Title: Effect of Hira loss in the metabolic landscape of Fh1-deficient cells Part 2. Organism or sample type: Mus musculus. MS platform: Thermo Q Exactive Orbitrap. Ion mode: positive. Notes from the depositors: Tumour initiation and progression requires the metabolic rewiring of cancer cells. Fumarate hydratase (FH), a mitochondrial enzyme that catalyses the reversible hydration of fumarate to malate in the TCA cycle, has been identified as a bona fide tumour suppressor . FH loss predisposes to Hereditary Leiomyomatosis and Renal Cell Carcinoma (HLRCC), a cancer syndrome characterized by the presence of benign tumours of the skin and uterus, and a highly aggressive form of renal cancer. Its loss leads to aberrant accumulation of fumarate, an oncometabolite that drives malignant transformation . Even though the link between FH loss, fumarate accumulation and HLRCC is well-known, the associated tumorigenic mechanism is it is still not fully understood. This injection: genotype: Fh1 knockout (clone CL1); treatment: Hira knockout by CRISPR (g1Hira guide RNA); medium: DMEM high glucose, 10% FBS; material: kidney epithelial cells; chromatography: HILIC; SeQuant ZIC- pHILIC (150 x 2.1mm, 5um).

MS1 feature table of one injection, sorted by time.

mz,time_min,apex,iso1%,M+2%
164.092,11.06,3.5e5,-,-
276.166,11.06,3.5e5,-,-
380.130,11.06,2.5e5,-,-
212.066,11.06,2.5e5,-,-
308.040,11.06,1.9e5,-,-
301.187,11.06,1.8e5,-,-
200.173,11.06,1.7e5,-,-
257.149,11.08,2.7e5,-,-
149.117,11.08,1.8e5,-,-
830.778,11.10,7.3e5,211,-
399.129,11.10,3.9e5,-,-
304.113,11.10,3.7e5,-,-
247.048,11.10,2.3e5,-,-
387.190,11.10,2.3e5,-,-
116.071,11.10,1.9e5,-,-
248.160,11.10,1.8e5,-,-
513.139,11.12,1.2e6,-,-
830.862,11.12,1.1e6,-,-
650.206,11.12,3.7e5,-,-
184.041,11.14,8.6e5,-,-
104.106,11.14,4.2e5,-,-
889.395,11.14,3.9e5,-,-
397.156,11.16,5.6e5,-,-
306.129,11.16,3.5e5,-,-
339.108,11.18,1.4e6,-,-
606.247,11.18,2.2e5,-,-
377.150,11.20,8.4e5,-,-
71.072,11.22,1.9e5,-,-
166.026,11.24,5.7e5,-,-
354.179,11.24,4.9e5,-,-
184.128,11.24,4.6e5,-,-
91.784,11.24,4.3e5,-,-
768.122,11.26,9.9e5,-,-
102.091,11.26,8.8e5,-,-
80.972,11.26,2.7e5,-,-
144.065,11.26,2.0e5,-,-
91.987,11.26,1.7e5,-,-
117.091,11.26,1.4e5,-,-
767.027,11.28,1.1e6,-,-
389.121,11.28,1.0e6,-,-
156.042,11.28,9.6e5,-,-
140.011,11.28,9.0e5,-,-
162.076,11.28,7.9e5,-,-
86.096,11.28,7.4e5,-,-
86.095,11.28,5.3e5,-,-
331.044,11.28,4.7e5,-,-
425.044,11.32,9.6e5,-,-
767.259,11.32,7.5e5,-,-
378.124,11.32,3.5e5,-,-
204.087,11.35,5.9e5,-,-
145.049,11.35,4.8e5,-,-
242.126,11.35,3.4e5,-,-
242.077,11.37,6.8e5,-,-
767.566,11.37,4.1e5,-,-
345.106,11.37,3.3e5,-,-
520.333,11.37,3.2e5,-,-
831.534,11.39,6.7e5,-,-
135.102,11.39,3.9e5,-,-
344.228,11.39,3.0e5,-,-
296.116,11.39,2.6e5,-,-
831.281,11.41,1.3e6,-,-
196.080,11.41,2.9e5,-,-
263.054,11.41,2.6e5,-,-
536.166,11.41,2.3e5,-,-
85.028,11.41,2.1e5,-,-
456.201,11.43,1.3e6,10,-
184.145,11.43,7.4e5,-,-
650.207,11.43,4.6e5,-,-
285.119,11.43,4.5e5,-,-
404.236,11.43,2.8e5,-,-
329.015,11.43,1.3e5,-,-
707.221,11.45,9.0e5,26,-
513.139,11.45,8.1e5,-,-
381.079,11.45,3.3e5,-,-
446.186,11.45,2.9e5,-,-
127.039,11.45,2.7e5,-,-
342.140,11.45,2.2e5,-,-
195.123,11.45,2.1e5,-,-
564.358,11.45,1.9e5,-,-
548.171,11.47,1.1e6,25,-
767.104,11.47,7.9e5,-,-
88.112,11.47,2.9e5,-,-
430.184,11.47,1.9e5,-,-
130.086,11.47,1.7e5,-,-
830.779,11.49,8.4e5,-,-
767.181,11.49,7.9e5,-,-
184.101,11.49,6.8e5,-,-
219.098,11.49,3.3e5,-,-
184.106,11.49,2.9e5,-,-
249.108,11.49,2.9e5,-,-
222.029,11.49,2.1e5,-,-
779.559,11.49,1.9e5,-,-
832.703,11.49,1.8e5,-,-
212.178,11.49,1.8e5,-,-
148.080,11.49,1.7e5,-,-
384.115,11.51,1.3e6,25,-
582.210,11.51,8.4e5,28,-
576.193,11.51,7.3e5,-,-
388.254,11.51,3.2e5,-,-
615.174,11.51,2.3e5,-,-
473.138,11.51,2.2e5,-,-
866.836,11.51,1.7e5,-,-
288.225,11.51,1.4e5,-,-
767.413,11.53,7.7e5,-,-
610.232,11.53,7.6e5,-,-
298.096,11.53,6.3e5,-,-
417.143,11.53,4.1e5,-,-
770.850,11.53,3.0e5,-,-
212.081,11.53,2.9e5,-,-
313.175,11.53,2.6e5,-,-
835.088,11.53,1.4e5,-,-
184.007,11.57,4.8e5,-,-
271.103,11.57,3.9e5,-,-
394.189,11.57,1.4e5,-,-
116.071,11.57,1.4e5,-,-
146.027,11.60,8.3e5,-,-
400.244,11.60,6.1e5,-,-
195.088,11.60,3.7e5,-,-
141.113,11.60,3.6e5,-,-
282.118,11.60,2.9e5,-,-
531.136,11.60,2.7e5,-,-
404.187,11.60,2.1e5,-,-
351.041,11.60,1.7e5,-,-
129.066,11.60,1.4e5,-,-
365.207,11.60,1.3e5,-,-
172.133,11.60,1.3e5,-,-
329.159,11.60,1.3e5,-,-
348.070,11.62,1.1e6,-,-
423.183,11.62,6.6e5,17,-
120.102,11.62,3.4e5,-,-
354.123,11.62,3.4e5,-,-
123.040,11.62,2.3e5,-,-
331.076,11.62,2.0e5,-,-
212.063,11.62,1.8e5,-,-
221.138,11.62,1.7e5,-,-
205.082,11.64,1.1e6,-,-
378.069,11.64,5.0e5,-,-
195.003,11.64,3.0e5,-,-
667.343,11.64,1.9e5,-,-
332.185,11.64,1.7e5,-,-
356.087,11.64,1.6e5,-,-
139.018,11.64,1.5e5,-,-
142.086,11.64,1.4e5,-,-
355.011,11.66,5.9e5,-,-
357.008,11.66,3.5e5,-,-
359.007,11.66,2.6e5,-,-
246.079,11.66,2.3e5,-,-
406.090,11.66,1.8e5,-,-
401.195,11.66,1.7e5,-,-
163.054,11.66,1.4e5,-,-
112.050,11.66,1.2e5,-,-
442.185,11.68,1.4e6,18,-
766.950,11.68,3.1e5,-,-
414.163,11.68,2.9e5,-,-
790.958,11.68,2.5e5,-,-
813.873,11.68,2.3e5,-,-
183.078,11.68,1.9e5,-,-
235.154,11.68,1.5e5,-,-
254.994,11.68,1.3e5,-,-
839.371,11.70,2.0e5,-,-
350.121,11.70,1.5e5,-,-
145.133,11.70,1.3e5,-,-
250.093,11.72,4.9e5,-,-
541.161,11.72,3.2e5,-,-
831.614,11.72,3.1e5,-,-
161.128,11.72,2.5e5,-,-
746.215,11.72,2.4e5,104,-
95.060,11.72,2.2e5,-,-
107.070,11.72,1.4e5,-,-
325.043,11.74,5.7e5,-,-
275.171,11.74,5.5e5,-,-
456.185,11.74,4.0e5,-,-
445.165,11.74,4.0e5,-,-
716.147,11.74,3.1e5,-,-
560.078,11.74,2.8e5,-,-
303.177,11.74,2.8e5,-,-
129.139,11.74,2.5e5,-,-
275.103,11.74,2.3e5,-,-
293.084,11.74,1.8e5,-,-
484.207,11.76,9.9e5,-,-
172.116,11.76,7.2e5,-,-
110.071,11.76,7.1e5,-,-
250.051,11.76,6.6e5,-,-
270.148,11.76,4.5e5,-,-
814.145,11.76,3.5e5,-,-
561.197,11.76,3.0e5,-,-
839.296,11.76,2.6e5,-,-
425.214,11.76,2.4e5,-,-
261.121,11.76,2.4e5,-,-
216.066,11.76,2.1e5,-,-
84.044,11.76,2.0e5,-,-
249.063,11.76,1.9e5,-,-
89.071,11.76,1.8e5,-,-
767.720,11.76,1.7e5,-,-
244.079,11.78,9.5e5,-,-
260.053,11.78,7.4e5,-,-
191.066,11.78,3.9e5,-,-
479.130,11.78,2.9e5,-,-
232.093,11.78,2.8e5,-,-
157.097,11.78,2.6e5,-,-
